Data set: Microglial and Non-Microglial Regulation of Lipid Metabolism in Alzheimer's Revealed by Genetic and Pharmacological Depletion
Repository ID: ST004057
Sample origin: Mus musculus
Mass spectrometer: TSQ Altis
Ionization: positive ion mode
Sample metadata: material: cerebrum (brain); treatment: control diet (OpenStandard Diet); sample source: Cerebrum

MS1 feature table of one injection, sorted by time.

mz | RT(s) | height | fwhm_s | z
627.6 | 370 | 3.2e5 | 6 | -
985.2 | 370 | 2.8e5 | 18 | -
902.3 | 370 | 2.5e5 | 17 | -
843.6 | 370 | 5.6e5 | 11 | -
712.4 | 370 | 3.9e5 | 19 | -
972.0 | 370 | 3.1e5 | 25 | -
711.7 | 370 | 3.1e5 | 12 | -
617.0 | 370 | 2.5e5 | 6 | -
685.7 | 371 | 5.8e5 | 9 | -
748.9 | 371 | 3.7e5 | 11 | -
718.7 | 371 | 3.0e5 | 7 | -
829.4 | 371 | 2.9e5 | 6 | -
937.6 | 371 | 2.8e5 | 22 | -
918.3 | 371 | 2.7e5 | 6 | -
956.7 | 371 | 2.6e5 | 79 | -
888.5 | 372 | 6.9e5 | 4 | 1
733.5 | 372 | 5.7e5 | 19 | -
746.9 | 372 | 4.4e5 | 9 | -
872.2 | 372 | 2.6e5 | 8 | -
931.5 | 373 | 2.8e5 | 17 | -
728.8 | 373 | 2.5e5 | 5 | -
635.5 | 374 | 7.4e5 | 3 | 1
859.7 | 374 | 5.3e5 | 25 | -
637.4 | 374 | 6.7e5 | 14 | -
960.7 | 374 | 6.1e5 | 5 | 1
674.3 | 374 | 6.1e5 | 55 | -
726.1 | 374 | 2.7e5 | 7 | -
616.1 | 375 | 2.7e5 | 6 | -
676.5 | 376 | 4.4e5 | 15 | -
659.3 | 376 | 3.7e5 | 4 | -
751.9 | 376 | 3.1e5 | 6 | -
927.7 | 376 | 3.0e5 | 34 | -
865.9 | 376 | 2.6e5 | 17 | -
906.4 | 376 | 2.5e5 | 22 | -
880.5 | 376 | 2.4e5 | 10 | -
958.3 | 377 | 3.0e5 | 10 | 1
601.8 | 377 | 2.7e5 | 5 | -
876.4 | 377 | 2.7e5 | 6 | -
954.9 | 377 | 2.5e5 | 14 | -
940.7 | 378 | 5.5e5 | 7 | -
667.2 | 378 | 5.4e5 | 6 | -
666.3 | 378 | 3.2e5 | 5 | -
950.5 | 378 | 2.5e5 | 33 | -
664.7 | 378 | 2.4e5 | 17 | 1
670.7 | 378 | 3.3e5 | 6 | -
884.4 | 379 | 3.6e5 | 10 | -
639.1 | 379 | 2.9e5 | 6 | -
861.0 | 379 | 2.4e5 | 4 | -
648.5 | 380 | 4.4e5 | 27 | -
856.2 | 380 | 3.3e5 | 9 | -
862.9 | 380 | 2.7e5 | 14 | -
641.4 | 381 | 9.8e5 | 4 | -
640.4 | 381 | 4.7e5 | 5 | -
643.6 | 381 | 4.1e5 | 21 | -
685.3 | 381 | 3.7e5 | 12 | -
877.4 | 381 | 2.7e5 | 11 | -
720.9 | 381 | 2.6e5 | 6 | -
661.5 | 382 | 9.3e5 | 6 | 1
828.0 | 382 | 7.4e5 | 6 | -
723.9 | 382 | 6.0e5 | 10 | -
931.0 | 382 | 3.8e5 | 13 | -
905.9 | 382 | 3.2e5 | 13 | -
972.9 | 382 | 3.1e5 | 41 | -
936.2 | 382 | 2.9e5 | 12 | 1
886.1 | 382 | 2.9e5 | 6 | -
865.2 | 382 | 2.7e5 | 16 | -
917.2 | 382 | 2.7e5 | 9 | -
989.1 | 382 | 2.6e5 | 29 | -
965.8 | 382 | 2.4e5 | 40 | -
707.5 | 382 | 4.3e5 | 43 | -
699.5 | 382 | 4.1e5 | 10 | -
957.8 | 382 | 3.5e5 | 55 | -
892.7 | 382 | 3.3e5 | 40 | -
918.7 | 382 | 3.2e5 | 24 | -
713.2 | 382 | 2.9e5 | 4 | -
991.3 | 382 | 2.5e5 | 8 | -
905.0 | 382 | 2.4e5 | 7 | -
911.7 | 383 | 1.3e6 | 3 | -
663.1 | 383 | 4.9e5 | 9 | 1
941.5 | 383 | 3.4e5 | 21 | -
672.9 | 383 | 3.4e5 | 3 | -
846.8 | 384 | 5.0e5 | 10 | -
673.7 | 384 | 5.0e5 | 7 | -
704.5 | 384 | 4.8e5 | 10 | -
605.5 | 384 | 3.7e5 | 35 | -
698.6 | 384 | 3.3e5 | 7 | -
892.2 | 384 | 3.0e5 | 26 | -
955.9 | 384 | 2.7e5 | 54 | -
974.5 | 384 | 2.7e5 | 23 | -
686.8 | 384 | 2.7e5 | 13 | -
749.4 | 385 | 6.0e5 | 10 | -
884.0 | 385 | 5.4e5 | 16 | -
723.3 | 385 | 4.4e5 | 10 | -
713.6 | 385 | 4.0e5 | 41 | -
720.5 | 385 | 3.8e5 | 27 | -
730.8 | 385 | 3.5e5 | 6 | -
859.0 | 385 | 3.2e5 | 7 | -
718.1 | 385 | 3.1e5 | 11 | -
669.8 | 385 | 3.0e5 | 13 | -
991.9 | 385 | 2.9e5 | 22 | -
715.3 | 386 | 3.6e5 | 8 | -
640.9 | 386 | 2.8e5 | 11 | -
877.6 | 386 | 2.8e5 | 4 | -
658.4 | 386 | 2.7e5 | 10 | -
626.4 | 386 | 2.4e5 | 27 | -
876.2 | 386 | 2.4e5 | 10 | -
647.7 | 386 | 3.4e5 | 8 | -
969.5 | 386 | 3.1e5 | 13 | -
986.6 | 386 | 2.5e5 | 10 | -
629.7 | 387 | 5.4e5 | 11 | -
600.9 | 387 | 4.7e5 | 5 | -
666.1 | 387 | 3.6e5 | 4 | -
922.3 | 387 | 3.3e5 | 6 | -
947.7 | 387 | 3.0e5 | 33 | -
720.0 | 387 | 2.7e5 | 10 | -
962.5 | 387 | 2.6e5 | 21 | -
975.4 | 387 | 2.5e5 | 21 | -
929.3 | 387 | 2.5e5 | 3 | -
901.6 | 388 | 6.0e5 | 6 | 1
900.7 | 388 | 4.7e5 | 12 | -
749.0 | 388 | 3.8e5 | 6 | -
618.3 | 388 | 3.0e5 | 10 | -
971.7 | 388 | 3.0e5 | 10 | -
893.4 | 388 | 2.6e5 | 6 | -
968.5 | 388 | 2.5e5 | 16 | -
645.7 | 389 | 6.2e5 | 9 | -
703.4 | 389 | 5.4e5 | 8 | -
691.0 | 389 | 3.0e5 | 6 | -
609.6 | 389 | 2.9e5 | 10 | -
979.7 | 389 | 2.7e5 | 7 | -
618.6 | 389 | 2.6e5 | 5 | -
907.7 | 389 | 2.4e5 | 22 | -
874.1 | 390 | 4.4e5 | 18 | 1
655.3 | 390 | 2.8e5 | 7 | -
721.1 | 390 | 2.7e5 | 6 | -
912.7 | 390 | 4.2e5 | 6 | -
936.5 | 390 | 2.9e5 | 11 | -
778.6 | 391 | 1.3e6 | 15 | -
649.4 | 391 | 3.2e5 | 22 | -
827.1 | 391 | 3.0e5 | 6 | -
676.4 | 391 | 2.9e5 | 31 | -
902.4 | 391 | 2.8e5 | 4 | -
957.3 | 391 | 2.5e5 | 22 | -
924.6 | 391 | 2.5e5 | 14 | -
673.2 | 392 | 4.5e5 | 10 | -
965.2 | 392 | 2.6e5 | 47 | -
993.4 | 392 | 2.5e5 | 34 | -
683.9 | 393 | 3.0e5 | 5 | -
909.7 | 393 | 2.8e5 | 30 | -
685.8 | 393 | 2.7e5 | 7 | -
961.1 | 393 | 2.5e5 | 26 | -
749.6 | 394 | 5.0e5 | 21 | -
651.7 | 394 | 3.6e5 | 10 | -
935.0 | 394 | 3.3e5 | 9 | -
856.5 | 394 | 3.3e5 | 9 | -
984.8 | 394 | 3.2e5 | 30 | -
888.4 | 394 | 3.1e5 | 18 | -
727.3 | 394 | 2.9e5 | 9 | -
920.8 | 394 | 2.9e5 | 5 | 1
946.9 | 394 | 2.7e5 | 6 | -
628.6 | 394 | 2.6e5 | 6 | -
678.5 | 394 | 2.6e5 | 24 | -
727.9 | 394 | 6.1e5 | 4 | 1
620.4 | 394 | 3.9e5 | 10 | -
937.7 | 394 | 3.6e5 | 28 | -
955.6 | 394 | 3.5e5 | 17 | -
704.8 | 394 | 3.3e5 | 9 | -
930.1 | 394 | 2.9e5 | 6 | -
879.4 | 394 | 2.9e5 | 11 | -
980.1 | 394 | 2.8e5 | 14 | -
905.1 | 394 | 2.6e5 | 17 | -
953.8 | 395 | 4.4e5 | 21 | 1
730.8 | 395 | 4.3e5 | 9 | -
687.9 | 395 | 4.1e5 | 10 | -
641.3 | 395 | 3.5e5 | 12 | -
706.5 | 395 | 3.2e5 | 54 | -
863.9 | 395 | 3.0e5 | 8 | -
670.1 | 395 | 2.5e5 | 8 | -
911.3 | 395 | 2.5e5 | 11 | -
908.0 | 396 | 3.9e5 | 6 | -
998.0 | 396 | 3.4e5 | 10 | -
906.8 | 396 | 2.9e5 | 33 | -
996.2 | 396 | 2.7e5 | 15 | -
610.1 | 396 | 2.6e5 | 11 | -
644.4 | 396 | 2.6e5 | 26 | -
995.0 | 396 | 2.4e5 | 15 | -
719.1 | 396 | 2.4e5 | 5 | -
623.2 | 397 | 7.4e5 | 4 | 1
674.2 | 397 | 6.4e5 | 13 | -
687.2 | 397 | 4.5e5 | 12 | -
657.9 | 397 | 2.9e5 | 7 | -
923.0 | 397 | 2.8e5 | 30 | -
886.9 | 397 | 2.8e5 | 7 | -
927.4 | 397 | 2.8e5 | 8 | -
750.3 | 398 | 4.2e5 | 6 | -
600.7 | 398 | 3.4e5 | 13 | -
939.5 | 398 | 3.9e5 | 8 | -
901.4 | 398 | 3.2e5 | 7 | -
906.0 | 398 | 2.4e5 | 6 | -
982.4 | 399 | 3.2e5 | 14 | -
969.6 | 399 | 3.2e5 | 10 | -
642.4 | 399 | 3.2e5 | 26 | -
621.1 | 399 | 3.2e5 | 14 | -
984.2 | 399 | 3.0e5 | 9 | 1
910.8 | 399 | 2.6e5 | 13 | -
960.2 | 399 | 2.5e5 | 6 | -
822.0 | 400 | 4.9e5 | 6 | -
673.6 | 400 | 4.0e5 | 10 | -
722.2 | 400 | 3.9e5 | 5 | -
606.5 | 400 | 2.6e5 | 19 | -
924.3 | 400 | 2.5e5 | 10 | -
968.5 | 400 | 2.5e5 | 6 | -
646.5 | 401 | 6.0e5 | 9 | -
659.8 | 401 | 4.4e5 | 7 | -
977.8 | 401 | 4.0e5 | 6 | -
626.0 | 401 | 2.4e5 | 22 | -
872.3 | 402 | 2.4e5 | 6 | -
912.1 | 402 | 3.3e5 | 5 | -
930.0 | 402 | 2.9e5 | 9 | -
902.4 | 402 | 2.4e5 | 7 | -
983.3 | 402 | 2.4e5 | 18 | -
920.1 | 403 | 5.3e5 | 8 | -
641.0 | 403 | 4.0e5 | 7 | -
893.1 | 403 | 2.6e5 | 6 | -
642.5 | 403 | 2.6e5 | 14 | -
949.9 | 403 | 2.5e5 | 8 | -
912.8 | 404 | 6.5e5 | 24 | -
976.1 | 404 | 3.2e5 | 12 | -
810.2 | 405 | 3.4e5 | 6 | -
857.0 | 405 | 3.4e5 | 4 | -
888.3 | 405 | 3.0e5 | 7 | -
640.2 | 405 | 2.6e5 | 23 | -
958.3 | 406 | 2.7e5 | 21 | -
979.6 | 406 | 5.0e5 | 9 | -
778.4 | 407 | 5.9e5 | 10 | -
611.6 | 407 | 4.5e5 | 5 | -
932.0 | 407 | 3.1e5 | 18 | -
928.0 | 407 | 2.8e5 | 5 | -
875.3 | 407 | 2.7e5 | 13 | -
847.9 | 408 | 4.4e5 | 9 | -
956.1 | 408 | 2.7e5 | 6 | -
890.3 | 408 | 2.6e5 | 30 | -
625.1 | 409 | 3.3e5 | 12 | -
619.1 | 409 | 3.1e5 | 6 | -
986.8 | 409 | 3.0e5 | 7 | -
907.6 | 409 | 2.7e5 | 18 | -
951.2 | 409 | 2.5e5 | 6 | -
989.3 | 409 | 2.4e5 | 15 | -
747.1 | 410 | 8.2e5 | 6 | -
749.3 | 410 | 5.3e5 | 14 | -
750.1 | 410 | 4.5e5 | 9 | -
623.0 | 410 | 3.9e5 | 6 | -
854.2 | 410 | 3.8e5 | 12 | -
922.1 | 410 | 2.5e5 | 5 | -
642.1 | 410 | 2.4e5 | 6 | -
939.8 | 410 | 6.7e5 | 3 | -
617.7 | 410 | 4.5e5 | 9 | -
689.3 | 410 | 4.3e5 | 6 | -
942.8 | 410 | 3.4e5 | 31 | -
904.0 | 410 | 3.3e5 | 14 | -
635.1 | 410 | 3.3e5 | 6 | -
966.5 | 410 | 3.1e5 | 7 | -
903.1 | 410 | 3.0e5 | 8 | -
934.0 | 410 | 2.8e5 | 11 | -
865.6 | 411 | 4.0e5 | 68 | -
921.6 | 411 | 3.6e5 | 18 | -
604.0 | 411 | 3.2e5 | 6 | -
698.8 | 411 | 2.7e5 | 13 | -
612.8 | 412 | 3.9e5 | 6 | -
927.8 | 412 | 2.9e5 | 4 | -
658.2 | 412 | 2.9e5 | 6 | -
720.2 | 412 | 2.8e5 | 15 | -
665.5 | 413 | 2.9e5 | 22 | -
641.6 | 413 | 2.8e5 | 12 | -
906.4 | 413 | 2.8e5 | 15 | -
964.8 | 413 | 2.5e5 | 11 | -
846.1 | 413 | 2.4e5 | 10 | -
884.1 | 414 | 4.4e5 | 6 | -
978.0 | 414 | 2.6e5 | 4 | -
624.4 | 415 | 3.4e5 | 14 | -
